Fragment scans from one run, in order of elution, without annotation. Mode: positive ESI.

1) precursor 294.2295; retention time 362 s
strong (>30%): 179.140 277.216 99.079 237.109 179.210
medium (5-30%): 211.070 278.220 173.131 279.123 292.191

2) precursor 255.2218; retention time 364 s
strong (>30%): 237.219 219.212 199.168 97.100
medium (5-30%): 135.117 121.095 137.133 181.165 195.194 140.117 129.088 115.072 139.110 157.123 105.029 97.063 153.121 214.151 240.046 185.126 163.146 231.997 125.099 177.160
weak (<5%): 127.084 238.882

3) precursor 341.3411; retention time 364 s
strong (>30%): 163.074 296.294
medium (5-30%): 105.033 297.300 164.074 298.299
weak (<5%): 154.078

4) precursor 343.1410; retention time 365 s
strong (>30%): 163.074 341.351 296.294
medium (5-30%): 164.081 105.033 297.298
weak (<5%): 334.057 91.056 106.035 123.116 327.191

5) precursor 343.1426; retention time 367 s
strong (>30%): 163.074 341.351 296.293
medium (5-30%): 105.034 297.299 164.077 327.210
weak (<5%): 298.291 341.155 91.051 315.173 163.122

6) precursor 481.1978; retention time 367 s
strong (>30%): 401.258 419.263 243.160 375.238 479.260 287.187 261.170 420.270 331.210 349.224 279.182 305.200
medium (5-30%): 178.092 402.259 303.181 332.218 437.196 269.180 428.878 357.233 233.067 175.149 284.180 293.061 449.233 454.289 377.252 322.208 447.305 305.174 365.134 279.350 359.989 365.205 344.870 255.889

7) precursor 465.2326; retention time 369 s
strong (>30%): 385.291
medium (5-30%): 386.294 387.297
weak (<5%): 355.075 465.235

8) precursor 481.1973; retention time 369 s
strong (>30%): 419.269 331.216 375.239 305.196 401.267 402.270
medium (5-30%): 355.234 285.171 177.121 243.157 225.151 376.238 291.831 261.172 309.263 409.181 249.060 204.035 479.294 373.040 263.177 465.325 242.101 262.179 181.040 123.114 306.202 180.149 290.966 221.050 464.914 279.205 189.059 207.055 159.114 357.294

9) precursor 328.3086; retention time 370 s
strong (>30%): 104.069 231.986 317.028 306.924 211.187 304.296 308.904
medium (5-30%): 326.189

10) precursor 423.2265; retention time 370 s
strong (>30%): 198.991 180.977
medium (5-30%): 113.130 99.010
weak (<5%): 101.020 199.020 199.997 175.132 367.038 274.166

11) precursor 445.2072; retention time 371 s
strong (>30%): 220.971 333.097 202.960 363.312
medium (5-30%): 195.121 315.088 203.962 334.098 221.975 222.968 204.961 347.148 261.190 127.148 364.315 426.285 174.088 438.191 224.116 271.165
weak (<5%): 443.250 257.067 253.136 326.878 315.137 114.136 171.138 195.148 364.982 395.178 154.046 189.114 316.098 307.220 317.089 406.836

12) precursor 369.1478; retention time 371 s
strong (>30%): 172.943 351.152 367.363 166.925 190.956 120.957 367.205
medium (5-30%): 136.925 334.164 299.674 367.164 189.045 326.862 221.154 333.144 335.178 323.317 296.296 353.378 322.303 187.227 205.210 242.307
weak (<5%): 261.150

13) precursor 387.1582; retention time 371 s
strong (>30%): 369.160
medium (5-30%): 190.954 371.169 351.150 271.169 362.888 385.301 369.331 172.981 265.243 208.963 292.894 352.171 370.176 172.941 289.202 136.923 154.936 279.255 347.069
weak (<5%): 350.672

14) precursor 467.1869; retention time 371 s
strong (>30%): 355.082 385.295 198.963 311.091 242.954 133.085
medium (5-30%): 337.064 386.302 291.165 313.076 239.820 218.101 331.137 235.046 274.180 318.099 417.259 177.161 216.971 437.237 193.110 464.106 379.308 167.110 465.070 89.081 200.955 301.772 395.163 357.095 356.080

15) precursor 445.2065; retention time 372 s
strong (>30%): 220.972 202.961 333.098
medium (5-30%): 315.086 316.091 203.962 334.097 183.075 335.091 349.215
weak (<5%): 221.982 443.317 411.315 171.144 204.958 207.116 235.148 203.013 421.223 404.844 333.146 414.842 442.313 310.861 316.992 240.199 254.898 370.810 336.092 263.174 372.847 411.283 266.923 382.913 309.280 363.295

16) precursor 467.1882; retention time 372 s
strong (>30%): 198.964 311.084 355.079 242.954 329.107 465.178 386.299
medium (5-30%): 167.094 253.152 229.139 406.708 225.890 277.093 189.091 89.068 301.909 465.326 216.968 395.262 199.961 333.161 356.085 451.138 296.295 157.083 202.168 265.257 312.090 356.881 451.351 319.202 358.091 216.182 447.839 419.225 385.314

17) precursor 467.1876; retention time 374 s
strong (>30%): 355.077 198.965 195.122 311.084
medium (5-30%): 289.152 309.284 379.885 410.834 312.096 410.921 301.903 378.869 459.747 224.107 248.907 285.704 363.205 366.776 211.162 117.094 242.956 437.512 224.938 239.147 389.286 275.991 385.295 446.851 433.193 447.815 465.190 251.082 410.996 240.153 315.662 314.225

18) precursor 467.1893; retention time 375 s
strong (>30%): 355.083 311.088 198.957 244.144 115.019 242.952
medium (5-30%): 233.898 149.022 329.845 127.108 328.104 135.113 446.918 117.091 195.136 283.147 407.138 369.226 356.075 340.899 450.334 302.164 465.314 259.086 89.059 357.081 407.199 464.261 452.376 448.851 315.838 373.216 265.132 451.359

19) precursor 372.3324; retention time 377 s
strong (>30%): 283.262
medium (5-30%): 284.264 302.861
weak (<5%): 368.152 367.018 324.064 337.205 95.091 335.137 285.277 355.202 332.257 316.883 157.915

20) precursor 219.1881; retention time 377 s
strong (>30%): 201.189 190.925
medium (5-30%): 151.025 181.163 188.124 201.923 201.967 77.082
weak (<5%): 87.107

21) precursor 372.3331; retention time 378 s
strong (>30%): 283.264
medium (5-30%): 284.268 338.199 247.080 325.150 335.186
weak (<5%): 263.080 309.282 343.135 231.088 356.285 285.274

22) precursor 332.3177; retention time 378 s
strong (>30%): 91.054 240.266 315.179 191.061 247.871 312.929 295.201 166.120
medium (5-30%): 163.144 320.708 242.937 314.099 313.288 177.166 161.093 109.098 283.329 137.094 254.871 315.117 316.150 309.172 191.016 127.968 306.052 144.843 303.857 264.131

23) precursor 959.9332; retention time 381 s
strong (>30%): 184.089 310.913 941.427 781.649 957.584 422.241 384.996 541.060 809.626 786.151 680.395 337.225 956.545 957.645 896.038 681.508 603.477 884.641 441.118 938.516 296.290 688.653 777.405 464.106 482.900 956.587 655.747 893.777 434.237 351.187 621.284 918.641 864.318 661.417 683.442 301.199

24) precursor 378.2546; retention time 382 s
strong (>30%): 140.036
medium (5-30%): 141.038
weak (<5%): 242.106 327.992

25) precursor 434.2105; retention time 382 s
strong (>30%): 416.214 293.148 417.209 311.291
medium (5-30%): 418.210 358.261 392.200 153.125 283.130 348.879 323.241 354.797 261.125 372.841 353.199 400.227 300.896 281.212 362.380 418.236 328.248 427.343 294.270 297.207 383.153 240.987 421.830 248.937 385.192 416.952 422.315
weak (<5%): 430.850

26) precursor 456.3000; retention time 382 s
strong (>30%): 175.133 315.150 117.089 315.663 265.259 291.215 331.210 448.291 416.210 307.173 371.235 292.223 233.167 243.919 400.820 413.670 101.093 318.194 249.058 328.330 121.099 449.282 436.225 357.859
medium (5-30%): 387.231 219.119 186.121 329.963 103.074 266.936 389.246 252.203 313.192 447.299 383.808 359.898

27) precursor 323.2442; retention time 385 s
strong (>30%): 299.060 275.216 266.256 263.202 265.250 301.164 165.091 265.207 241.053 149.128 262.174 280.919 283.258
medium (5-30%): 269.852

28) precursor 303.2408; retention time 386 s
strong (>30%): 285.243 211.205 95.085
medium (5-30%): 212.206 109.100 286.242 229.222 247.223 85.077 277.100 278.939 193.190 248.893 301.159 247.256 287.249 81.074 284.046 245.114 230.217
weak (<5%): 111.114 235.161

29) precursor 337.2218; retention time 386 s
strong (>30%): 184.076 317.699 320.130 199.075 210.076 226.219 291.106 292.901 270.917 265.154
medium (5-30%): 118.002 275.016

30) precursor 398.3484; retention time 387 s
strong (>30%): 309.277
medium (5-30%): 310.285 375.939 141.091 216.119 368.886 247.883 364.998 390.897 313.837 266.282 227.240 207.047 283.264 245.067 363.304 333.170 378.908 299.082 341.208 361.289 396.275 295.187 158.963 304.184
weak (<5%): 323.225 129.044 271.164

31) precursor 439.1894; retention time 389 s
strong (>30%): 359.245 301.206 319.213 243.161 241.148 423.219 261.170
medium (5-30%): 279.180 237.124 421.192 302.208 259.156 330.134 360.252 251.905 257.184 435.031 147.122 196.078 260.164 283.264 416.201 414.172 137.095 137.132 377.434 277.165 341.236 377.266 437.204 177.131 360.337 422.203 421.230 403.228 358.231

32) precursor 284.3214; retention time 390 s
strong (>30%): 149.129 153.128 143.173 125.094 247.236 135.120 82.070 103.075 249.101 267.262 129.091 256.930
medium (5-30%): 253.080 111.114 220.218 267.762

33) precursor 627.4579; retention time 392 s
strong (>30%): 325.235 133.086 371.238
medium (5-30%): 306.980 615.539 625.372 305.832 99.102 147.099 608.854 89.062 212.979 365.851 386.890 325.200 496.794 284.889 525.281 177.103 499.252 308.276 610.437 273.183 385.189 610.840 117.118 489.242 627.462 353.874 583.449 405.288 533.297 205.158 419.354 583.940 117.087

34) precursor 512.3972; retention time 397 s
strong (>30%): 495.388
medium (5-30%): 496.391 133.085 327.200 177.110 89.058 257.247
weak (<5%): 301.272 169.194 221.137

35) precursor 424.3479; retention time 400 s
strong (>30%): 407.335
medium (5-30%): 408.340 239.150 133.084 177.113 257.243 89.062
weak (<5%): 162.018 220.064 414.232 403.787 258.249

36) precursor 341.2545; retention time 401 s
strong (>30%): 339.199 240.231 300.916 298.269 97.101 321.190 198.216 318.205 323.269 161.133 296.291 263.080

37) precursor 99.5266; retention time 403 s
strong (>30%): 88.021 97.028
medium (5-30%): 90.484 90.524 89.025

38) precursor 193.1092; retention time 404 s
strong (>30%): 156.967 165.068 153.929 135.115 177.106 174.972

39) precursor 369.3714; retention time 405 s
strong (>30%): 324.326
medium (5-30%): 348.246 348.741 325.336 311.192 121.113 358.263 240.166 193.944 311.258 190.996 332.685 355.824 163.953 344.890
weak (<5%): 95.083 243.987 302.881 192.870 223.045 193.021 349.737 367.229 327.169

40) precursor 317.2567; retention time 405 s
strong (>30%): 299.257 225.217 97.103 95.086 226.227
medium (5-30%): 307.179 208.108 300.346 137.128 300.261 151.144 263.253 215.056 240.905 207.205 301.251 165.127
weak (<5%): 199.778

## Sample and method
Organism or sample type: Homo sapiens
Acquired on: maXis
Extract: ethanol-water 1:1
Clinical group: healthy
Material: facial skin swab
Method: C18 reverse phase, ESI positive, maXis
Dataset: Shiseido skin samples
Keywords: skin, beauty products
